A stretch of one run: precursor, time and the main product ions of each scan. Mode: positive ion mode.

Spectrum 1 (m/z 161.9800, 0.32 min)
157.9754;0.07
156.9747;1.00
138.9639;0.05
133.0345;0.05
116.0706;0.03
103.0389;0.05
102.0914;0.03
102.0549;0.03
98.0601;0.02
84.9597;0.02
84.0445;0.03
60.0812;0.04

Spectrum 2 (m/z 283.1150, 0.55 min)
283.1136;1.00
239.1021;0.13
182.1178;0.10
169.0589;0.06
166.0861;0.11
166.0492;0.07
152.0691;0.06
149.0712;0.07
136.0618;0.18
101.0599;0.13
84.0806;0.10
72.0811;0.12
57.0092;0.05
55.0546;0.09

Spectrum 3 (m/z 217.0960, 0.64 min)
217.0972;1.00
199.1804;0.11
198.1120;0.09
130.0862;0.16
112.0760;0.07
91.1275;0.07
86.0965;0.18
84.0812;0.07
72.0811;0.11
54.9109;0.06

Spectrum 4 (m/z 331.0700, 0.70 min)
331.0693;0.18
308.0120;0.06
296.0825;0.06
221.0336;0.33
203.0226;1.00
185.0119;0.27
159.0318;0.06
157.1693;0.05
137.9630;0.05

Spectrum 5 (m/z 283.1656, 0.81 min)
283.1625;1.00
266.1398;0.11
203.0220;0.16
183.1124;0.26
101.0596;0.14
83.0606;0.18
55.0547;0.09

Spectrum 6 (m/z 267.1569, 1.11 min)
267.1563;1.00
261.8455;0.06
175.1429;0.06
66.0533;0.05

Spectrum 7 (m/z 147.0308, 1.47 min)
147.0312;0.03
142.0254;0.13
130.0289;0.03
124.0149;1.00
122.0190;0.07
97.0077;0.06
84.0807;0.02

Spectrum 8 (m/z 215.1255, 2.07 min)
215.1257;0.78
204.9331;0.11
198.1485;0.13
176.9380;0.22
173.0843;0.07
169.0776;0.07
158.9278;0.10
157.0260;1.00
129.9752;0.06
84.9598;0.27

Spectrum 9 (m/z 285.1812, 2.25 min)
285.1837;1.00
226.9889;0.05
168.1021;0.05
137.9616;0.05
108.0811;0.05
106.1160;0.04
101.0595;0.14
97.1184;0.04
84.0810;0.04
56.0398;0.03

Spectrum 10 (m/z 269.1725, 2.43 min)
269.1724;1.00
256.2071;0.05
191.1066;0.06
187.1119;0.07
153.0401;0.06
127.0749;0.09
109.0645;0.08
97.0648;0.05
85.0647;0.05
81.0702;0.06

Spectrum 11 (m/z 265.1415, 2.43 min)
265.1410;1.00
186.8775;0.08
165.0027;0.08
121.9011;0.09
97.1243;0.07

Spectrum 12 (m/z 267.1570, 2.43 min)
267.1569;1.00
250.1427;0.09
249.1098;0.11
209.0792;0.08
171.1160;0.07
148.0248;0.06
123.0431;0.11
107.0487;0.10
84.0808;0.08
53.0076;0.05

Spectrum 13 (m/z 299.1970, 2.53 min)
299.1981;1.00
254.1735;0.11
249.7581;0.08
182.1176;0.15
122.0963;0.10
101.0597;0.17
58.0658;0.07
53.0373;0.05

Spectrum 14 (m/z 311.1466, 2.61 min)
311.1461;1.00
293.1358;0.11
259.1678;0.04
223.0955;0.04
208.0093;0.04
201.0557;0.04
188.1716;0.04
162.1128;0.06
144.1020;0.05
123.0429;0.03
112.9828;0.04
107.0489;0.04
84.0804;0.04
81.9670;0.03

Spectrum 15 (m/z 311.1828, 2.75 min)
311.1833;1.00
266.0920;0.04
265.0854;0.23
181.0829;0.05
165.0670;0.04
157.0643;0.03
123.0422;0.07

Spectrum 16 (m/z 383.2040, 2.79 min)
383.2043;1.00
276.9355;0.07
165.0113;0.06
106.8523;0.06
71.0628;0.05
69.0590;0.05

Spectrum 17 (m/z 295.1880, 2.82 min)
295.1884;1.00
237.1121;0.10
194.1537;0.06
123.0427;0.07
84.0812;0.07
50.9759;0.06

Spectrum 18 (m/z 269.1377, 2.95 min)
269.1355;1.00
127.0753;0.12
109.0643;0.06
101.9055;0.05
100.0758;0.05
86.0605;0.09
85.0649;0.06
81.0700;0.07

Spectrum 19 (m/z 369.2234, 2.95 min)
369.2241;1.00
209.0776;0.10
136.0758;0.07
84.0807;0.07

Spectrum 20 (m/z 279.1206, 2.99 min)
279.1203;1.00
251.0732;0.05
247.1444;0.10
219.1136;0.11
208.9778;0.05
191.1040;0.13
188.1038;0.05
149.0237;0.08
147.0814;0.04
113.9406;0.05
99.0441;0.05
70.0653;0.05
62.9329;0.04

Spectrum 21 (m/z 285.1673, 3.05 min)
285.1669;1.00
267.1021;0.09
239.1075;0.09
227.0688;0.06
225.0910;0.16
202.1597;0.13
149.0593;0.08
89.8742;0.07
81.8940;0.05
71.9195;0.05

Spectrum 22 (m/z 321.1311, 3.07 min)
321.1324;1.00
303.1640;0.04
303.1324;0.16
299.1168;0.08
281.1093;0.04
261.1220;0.06
243.1130;0.06
239.1064;0.05
235.0555;0.07
149.0186;0.09
127.0494;0.03
110.0499;0.03
105.9101;0.04

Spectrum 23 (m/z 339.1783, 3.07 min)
339.1782;1.00
321.1662;0.10
153.0523;0.07
152.0853;0.06
70.0654;0.08

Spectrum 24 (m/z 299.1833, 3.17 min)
299.1827;0.29
281.0808;0.17
271.0974;0.03
263.0702;0.03
257.0812;0.16
254.0893;0.10
253.0862;1.00
235.0755;0.10
227.0705;0.04
225.0911;0.20
211.0749;0.05
207.0805;0.04
161.0596;0.04
159.0440;0.05
131.0493;0.06
123.0438;0.04
121.0284;0.03
107.0489;0.07

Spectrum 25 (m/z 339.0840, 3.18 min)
339.0842;1.00
321.1688;0.07
295.0922;0.03
224.7918;0.02
114.9603;0.02
93.0697;0.02
89.0597;0.04
77.9798;0.02
70.0654;0.02

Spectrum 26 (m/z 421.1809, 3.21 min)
401.1756;0.15
384.1671;0.04
383.1646;0.26
339.1744;0.04
337.1597;0.03
251.0879;0.07
249.0901;0.03
234.0787;0.04
233.0762;1.00
189.1123;0.04
125.0961;0.04
97.1013;0.03

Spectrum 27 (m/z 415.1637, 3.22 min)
415.1641;0.26
264.0830;0.03
263.0802;0.48
246.0732;0.05
245.0697;1.00
227.0589;0.30
209.0486;0.03

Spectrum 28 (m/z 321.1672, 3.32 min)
321.1667;1.00
304.1914;0.08
303.1568;0.09
302.1746;0.13
276.1955;0.11
257.1288;0.10
208.0027;0.09
172.9228;0.07
149.0968;0.06
149.0598;0.09
147.1157;0.07
121.0647;0.11
109.1012;0.09
95.0858;0.09
84.0810;0.08
53.9804;0.05

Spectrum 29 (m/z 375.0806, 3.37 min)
375.0815;1.00
357.0717;0.10
339.0607;0.10
331.0911;0.30
84.0807;0.03

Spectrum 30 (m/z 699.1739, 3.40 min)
622.6223;0.03
526.7704;0.03
410.0914;0.04
388.0800;0.12
387.0752;1.00
379.3285;0.03
370.0667;0.12
369.0645;0.98
361.1738;0.08
344.0880;0.05
343.0853;0.45
326.1656;0.03
325.0746;0.39
317.1051;0.03
299.0933;0.03
249.0434;0.10
240.9841;0.03
106.9778;0.03

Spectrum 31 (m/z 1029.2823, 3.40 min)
923.2130;0.07
816.1609;0.07
696.4987;0.07
647.3406;0.06
561.7271;0.06
433.2982;0.06
389.0327;0.06
387.0751;0.80
369.0644;1.00
343.0858;0.38
325.0737;0.29
301.1698;0.06

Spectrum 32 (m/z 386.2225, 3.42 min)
386.2216;1.00
369.0614;0.08
367.2086;0.15
358.9875;0.08
325.0795;0.08
255.1201;0.09
123.0415;0.09
72.0810;0.10

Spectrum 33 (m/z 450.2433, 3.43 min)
450.2428;1.00
437.8197;0.08
158.8538;0.06
107.9044;0.05
84.0810;0.10

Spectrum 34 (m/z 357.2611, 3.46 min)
357.2599;1.00
339.0576;0.10
102.0042;0.06
90.9363;0.07
81.9136;0.06
81.0699;0.10

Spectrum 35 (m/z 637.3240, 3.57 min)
637.3157;0.06
536.7617;0.05
469.2576;0.08
345.1754;0.11
344.1728;1.00
343.1660;0.38
271.1450;0.10
250.0301;0.05

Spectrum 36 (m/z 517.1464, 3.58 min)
517.1467;1.00
513.2551;0.05
473.1559;0.15
395.8902;0.06
307.0854;0.06
58.0006;0.04

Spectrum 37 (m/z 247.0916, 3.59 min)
247.0919;1.00
237.1088;0.07
230.1545;0.06
223.0050;0.05
207.0331;0.08
173.1326;0.09
159.1168;0.08
149.0965;0.10
147.1159;0.05
145.1013;0.06
131.0856;0.07
123.0802;0.07
119.0854;0.06
105.0700;0.11
93.0698;0.06
91.0541;0.09
81.0700;0.10
67.0546;0.07

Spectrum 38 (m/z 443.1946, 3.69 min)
443.1953;0.30
302.1962;0.03
278.0998;0.04
277.0958;0.67
260.0887;0.06
259.0853;1.00
241.0745;0.29
223.0637;0.04
160.0960;0.04
118.0862;0.04

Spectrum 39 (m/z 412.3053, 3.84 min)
412.3094;1.00
321.7881;0.04
249.1140;0.04
177.0546;0.05
147.1071;0.04
128.9397;0.05

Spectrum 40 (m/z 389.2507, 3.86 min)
389.2504;1.00
354.2674;0.04
170.8028;0.03
104.0703;0.05
61.9796;0.03
50.0525;0.02

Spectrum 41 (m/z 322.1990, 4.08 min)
322.1995;1.00
199.7795;0.04
135.1166;0.05
135.0295;0.04
131.0863;0.04
109.1012;0.06
107.0855;0.09
95.0854;0.13
93.0700;0.10
81.0698;0.07
69.0701;0.04
55.0547;0.04

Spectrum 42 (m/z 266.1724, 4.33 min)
266.1724;1.00
248.1666;0.06
247.1683;0.09
123.0799;0.08
119.0852;0.07
109.1017;0.08
101.9524;0.07
95.0856;0.11
93.0698;0.11
81.0698;0.08
56.9932;0.06

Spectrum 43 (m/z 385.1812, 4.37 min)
385.1777;1.00
349.1985;0.72
238.2825;0.19
214.9765;0.21
197.0787;0.37
123.0417;0.24

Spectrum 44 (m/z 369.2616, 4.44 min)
369.2611;1.00
348.9736;0.05
229.0750;0.08
209.0788;0.10
81.0699;0.05
58.0655;0.04

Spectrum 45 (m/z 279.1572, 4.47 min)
279.1564;1.00
272.0669;0.05
261.1850;0.07
195.2513;0.04
167.1071;0.05
163.1126;0.04
149.0966;0.07
149.0231;0.05
121.1011;0.05
112.8924;0.04
109.1011;0.08
107.0853;0.07
95.0855;0.10
81.0701;0.14
79.0547;0.04
69.0700;0.04
67.0546;0.11
53.8998;0.04

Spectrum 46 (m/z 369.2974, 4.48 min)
369.2979;1.00
337.0659;0.04

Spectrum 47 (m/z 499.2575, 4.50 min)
499.2570;0.22
306.1305;0.05
305.1273;0.85
288.1202;0.07
287.1166;1.00
269.1060;0.32
251.0955;0.06
239.0950;0.04
213.0800;0.03

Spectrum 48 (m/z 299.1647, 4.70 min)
299.1652;1.00
290.1553;0.06
166.9361;0.06
124.0400;0.06
81.0701;0.05
66.0960;0.05
65.0609;0.05

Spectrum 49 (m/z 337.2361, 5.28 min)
337.2343;1.00
136.0522;0.07
124.1118;0.08
117.0288;0.05
111.8982;0.04
65.0257;0.04
53.9886;0.05
53.9859;0.05

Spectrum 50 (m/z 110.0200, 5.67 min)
96.0093;0.09
90.9476;0.02
88.0042;0.06
87.0041;1.00
81.0701;0.04
77.9989;0.11
72.9373;0.05
68.9430;0.02
67.0546;0.06

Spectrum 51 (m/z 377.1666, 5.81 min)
377.1664;1.00
359.1556;0.15
317.2002;0.21
313.2048;0.15
300.1927;0.07
299.1889;0.86
295.1944;0.53
291.7130;0.04
281.1796;0.15
266.3058;0.05
258.3048;0.04
201.1619;0.05
198.9584;0.06
188.9739;0.28
170.9632;0.31
152.9529;0.13
134.9431;0.05
56.9653;0.31

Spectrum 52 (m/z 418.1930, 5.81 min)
413.1851;0.06
396.1792;0.14
395.1780;1.00
378.1697;0.13
377.1671;0.98
359.1555;0.14
318.6903;0.05
317.1996;0.17
313.2042;0.19
299.1898;0.47
295.1950;0.34
281.1783;0.11
254.2259;0.05
208.1163;0.07
188.9742;0.13
170.9635;0.19
70.0655;0.06
56.9652;0.19

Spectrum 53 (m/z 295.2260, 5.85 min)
295.2243;1.00
277.2156;0.37
277.1799;0.24
237.1096;0.17
209.1169;0.20
203.1067;0.17
193.1225;0.22
133.1009;0.27
123.0419;0.18
121.1009;0.19
109.1009;0.17
95.0856;0.31
85.0650;0.18
85.0285;0.29
83.0857;0.20
81.0699;0.28
69.0703;0.34
57.0704;0.19

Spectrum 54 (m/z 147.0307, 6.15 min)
147.0310;0.04
142.0255;0.12
124.0149;1.00
123.9643;0.12
122.0191;0.07
119.0856;0.03
105.0700;0.02
97.0074;0.04
64.9277;0.03

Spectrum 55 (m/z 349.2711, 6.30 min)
349.2713;1.00
139.0123;0.03
78.0684;0.03

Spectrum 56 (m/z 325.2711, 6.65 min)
325.2712;1.00
320.7714;0.05
181.0683;0.10
137.0570;0.04
128.1091;0.05
123.0417;0.09
107.0858;0.06
69.9106;0.04
54.0306;0.04

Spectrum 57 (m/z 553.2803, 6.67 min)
553.2823;1.00
536.1612;0.03
525.2855;0.04
523.2684;0.16
495.2783;0.04
435.2183;0.05
423.2591;0.04
324.7009;0.04
234.0347;0.03
198.1591;0.03
185.2263;0.03

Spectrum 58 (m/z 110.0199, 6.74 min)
97.0096;0.03
96.0093;0.11
90.9478;0.02
88.0043;0.07
87.0042;1.00
81.0701;0.04
79.0544;0.02
77.9990;0.09
72.9375;0.04
67.0546;0.06

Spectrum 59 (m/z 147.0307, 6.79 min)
147.0309;0.04
142.0258;0.11
130.0284;0.03
124.0149;1.00
123.9644;0.23
122.0192;0.05
119.0856;0.04
105.9537;0.03
105.0698;0.05
97.0077;0.04
91.0543;0.03
64.9277;0.04

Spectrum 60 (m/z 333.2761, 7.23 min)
333.2758;1.00
319.8906;0.04
247.9481;0.04
151.0963;0.04
93.0231;0.03
89.0599;0.12
71.0857;0.07
57.0704;0.09

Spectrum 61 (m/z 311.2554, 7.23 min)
311.2554;1.00
237.1099;0.14
222.1297;0.05
193.0840;0.05
181.0841;0.05
179.0681;0.05
123.0415;0.13

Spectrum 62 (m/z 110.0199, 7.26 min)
97.0095;0.06
96.0093;0.10
90.9478;0.03
88.0043;0.10
87.0041;1.00
81.0699;0.04
77.9989;0.07
72.9373;0.03
67.0546;0.05

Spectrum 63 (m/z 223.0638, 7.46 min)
223.0638;1.00
195.8192;0.48
184.1290;0.52
155.9753;0.59

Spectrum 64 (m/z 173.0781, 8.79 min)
173.0787;1.00
149.9406;0.16
142.8784;0.07
142.1304;0.07
100.1122;0.07
91.8632;0.06
66.9694;0.06

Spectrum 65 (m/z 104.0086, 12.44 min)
99.0034;0.06
97.0077;1.00
84.9599;0.03
78.9973;0.19
60.9869;0.09
58.0656;0.02

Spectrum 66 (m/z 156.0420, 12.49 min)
156.0422;1.00
152.0323;0.05
139.9814;0.05
133.9498;0.07
132.9769;0.08
131.9741;0.42
122.1536;0.05
115.9646;0.23
114.9659;0.09
113.9637;0.90
96.9381;0.06
90.9478;0.19
74.0967;0.19
72.9374;0.70
62.9612;0.05
53.9396;0.06

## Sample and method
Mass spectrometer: Q Exactive
Run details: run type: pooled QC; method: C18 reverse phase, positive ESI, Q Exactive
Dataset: SD Zoo - Rhino fecal samples 2019
Tags: Rhino, fecal
Repository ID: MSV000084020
